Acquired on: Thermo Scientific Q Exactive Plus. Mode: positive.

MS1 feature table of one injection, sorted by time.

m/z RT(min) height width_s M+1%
632.131 11.49 2.5e6 6 -
643.138 11.49 2.2e6 5 -
631.881 11.49 2.1e6 6 79
642.887 11.49 1.8e6 6 89
632.633 11.49 9.4e5 4 -
619.362 11.49 8.6e5 6 42
561.836 11.49 8.2e5 6 -
627.875 11.49 7.9e5 6 42
547.323 11.49 7.9e5 4 55
630.118 11.49 7.6e5 5 -
536.315 11.49 7.4e5 6 51
616.868 11.49 7.3e5 5 -
643.640 11.49 7.1e5 5 -
628.126 11.49 6.9e5 5 -
572.843 11.49 6.9e5 6 39
603.847 11.49 6.7e5 4 79
638.881 11.49 6.6e5 5 -
557.579 11.49 6.5e5 6 -
634.625 11.49 6.4e5 5 -
557.328 11.49 6.4e5 12 78
615.105 11.49 6.3e5 5 51
623.618 11.49 6.3e5 5 -
568.334 11.49 6.2e5 6 66
615.354 11.49 6.2e5 10 -
561.585 11.49 6.1e5 6 90
619.111 11.49 6.0e5 5 89
623.367 11.49 5.9e5 4 66
536.568 11.49 5.7e5 4 -
627.624 11.49 5.3e5 5 -
634.876 11.49 5.2e5 4 -
560.323 11.49 5.0e5 6 44
639.133 11.49 5.0e5 4 -
612.361 11.49 4.6e5 5 102
110.020 11.50 2.3e6 29 -
654.145 11.50 2.1e6 5 -
665.151 11.50 1.8e6 4 -
653.894 11.50 1.6e6 5 93
547.574 11.50 8.4e5 5 -
154.990 11.50 8.0e5 243 -
630.368 11.50 7.4e5 5 -
558.581 11.50 7.3e5 6 -
654.646 11.50 7.2e5 5 -
637.118 11.50 7.1e5 5 -
626.112 11.50 7.1e5 5 -
649.887 11.50 6.9e5 5 -
575.586 11.50 6.6e5 5 -
641.375 11.50 6.5e5 3 -
649.637 11.50 6.3e5 4 -
656.638 11.50 5.5e5 4 -
648.124 11.50 5.5e5 5 -
645.631 11.50 5.3e5 3 -
625.860 11.50 5.3e5 5 95
647.873 11.50 5.1e5 5 -
641.626 11.50 4.9e5 3 -
636.867 11.50 4.7e5 5 -
508.181 11.52 2.0e6 3 -
513.137 11.52 1.6e6 3 -
676.157 11.52 1.6e6 4 44
491.155 11.52 1.5e6 3 -
664.900 11.52 1.3e6 5 92
675.907 11.52 1.0e6 5 132
569.337 11.52 8.3e5 7 -
569.587 11.52 7.8e5 6 -
558.330 11.52 7.1e5 5 82
440.322 11.52 6.6e5 8 -
660.894 11.52 6.2e5 4 -
665.653 11.52 6.1e5 4 -
652.381 11.52 5.5e5 4 -
667.644 11.52 5.0e5 3 -
687.164 11.53 1.3e6 4 45
698.171 11.53 1.2e6 4 51
686.913 11.53 1.1e6 4 94
580.594 11.53 9.8e5 6 -
602.607 11.53 9.3e5 6 -
562.345 11.53 8.9e5 5 -
591.601 11.53 8.5e5 6 -
697.919 11.53 8.2e5 4 104
580.341 11.53 8.1e5 6 57
591.352 11.53 7.8e5 9 74
602.356 11.53 7.5e5 6 86
571.351 11.53 6.4e5 6 -
483.342 11.54 4.3e6 3 31
303.170 11.54 3.0e6 3 19
430.295 11.54 2.1e6 3 -
373.274 11.54 1.6e6 3 -
579.754 11.54 1.5e6 4 -
588.559 11.54 1.4e6 5 -
597.565 11.54 1.2e6 4 -
570.949 11.54 1.2e6 4 -
579.955 11.54 1.2e6 4 -
709.177 11.54 1.1e6 3 43
579.554 11.54 1.1e6 4 -
605.969 11.54 1.1e6 4 -
562.144 11.54 9.8e5 5 -
571.149 11.54 9.5e5 4 -
597.163 11.54 9.5e5 4 -
588.760 11.54 9.4e5 4 -
731.190 11.54 8.9e5 2 -
720.184 11.54 8.7e5 3 50
613.614 11.54 8.6e5 6 -
708.926 11.54 8.6e5 3 82
597.767 11.54 8.3e5 3 -
623.308 11.54 8.2e5 4 -
570.748 11.54 7.9e5 4 -
742.196 11.54 7.7e5 2 -
111.020 11.54 7.3e5 29 -
668.646 11.54 7.1e5 4 -
613.362 11.54 7.1e5 6 96
624.367 11.54 7.1e5 6 77
488.298 11.54 7.0e5 3 -
657.388 11.54 6.9e5 5 65
679.652 11.54 6.8e5 4 -
624.620 11.54 6.8e5 5 -
657.639 11.54 6.5e5 4 -
646.633 11.54 6.3e5 6 -
583.542 11.54 6.1e5 4 -
668.394 11.54 6.1e5 4 80
719.933 11.54 6.1e5 3 139
574.938 11.54 6.0e5 4 -
635.626 11.54 5.9e5 5 -
635.376 11.54 5.7e5 6 86
594.160 11.54 5.7e5 4 -
583.943 11.54 5.7e5 3 56
571.532 11.54 5.7e5 3 -
585.154 11.54 5.5e5 3 -
730.939 11.54 4.8e5 3 94
580.538 11.54 4.7e5 3 -
690.659 11.54 4.6e5 3 -
562.727 11.54 4.6e5 5 -
598.350 11.54 4.5e5 5 -
606.169 11.56 1.5e6 4 -
614.975 11.56 1.2e6 4 -
300.159 11.56 1.2e6 4 -
632.585 11.56 1.2e6 3 -
597.366 11.56 1.1e6 4 -
544.533 11.56 1.1e6 4 -
623.780 11.56 1.0e6 3 -
623.981 11.56 9.8e5 3 -
553.339 11.56 9.7e5 5 -
553.538 11.56 9.6e5 4 -
615.175 11.56 8.9e5 4 -
450.322 11.56 8.7e5 2 -
606.370 11.56 8.6e5 5 -
553.137 11.56 8.2e5 5 -
482.277 11.56 7.3e5 2 -
614.774 11.56 7.0e5 4 -
561.943 11.56 7.0e5 4 -
544.733 11.56 6.9e5 3 -
623.579 11.56 6.7e5 3 -
624.182 11.56 5.0e5 3 -
583.743 11.56 5.0e5 4 -
589.141 11.56 4.9e5 3 -
764.461 11.56 4.6e5 2 -
355.263 11.57 2.5e6 5 25
641.391 11.57 9.3e5 3 -
632.786 11.57 8.8e5 3 -
650.396 11.57 8.4e5 5 -
649.995 11.57 7.0e5 2 -
659.202 11.57 6.9e5 3 -
659.002 11.57 6.7e5 3 -
668.007 11.57 6.1e5 3 -
632.988 11.57 5.6e5 3 -
576.350 11.57 5.1e5 4 -
641.794 11.57 5.0e5 3 -
597.946 11.57 4.7e5 3 -
571.733 11.57 4.5e5 3 -
585.354 11.57 4.5e5 6 -
552.207 11.58 1.7e6 3 -
557.162 11.58 1.0e6 3 -
326.233 11.58 6.5e5 3 -
667.606 11.58 4.7e5 3 -
582.349 11.60 4.8e5 3 -
237.076 11.62 2.9e6 4 12
193.050 11.62 7.8e5 5 -
221.139 11.66 1.2e6 4 -
265.165 11.66 1.1e6 5 -
243.152 11.66 9.2e5 4 -
133.086 11.66 9.0e5 4 -
177.112 11.66 8.2e5 4 -
309.191 11.66 6.7e5 5 -
89.060 11.66 6.5e5 4 -
199.126 11.66 5.2e5 4 -
359.258 11.71 7.2e5 2 -
412.306 11.71 6.8e5 2 -
341.248 11.71 4.5e5 2 -
684.286 11.72 2.2e6 3 36
259.169 11.72 6.4e5 3 -
728.312 11.73 1.9e6 3 35
373.274 11.73 4.9e5 4 27
772.338 11.76 1.4e6 4 37
816.364 11.77 1.8e6 3 42
335.237 11.78 2.2e6 3 -
860.390 11.78 1.9e6 3 41
466.316 11.78 1.4e6 3 -
483.252 11.78 8.6e5 3 -
836.536 11.78 5.7e5 2 -
742.291 11.78 5.3e5 3 -
904.416 11.79 9.2e5 3 44
948.443 11.81 6.1e5 4 44
417.200 11.81 4.6e5 3 -
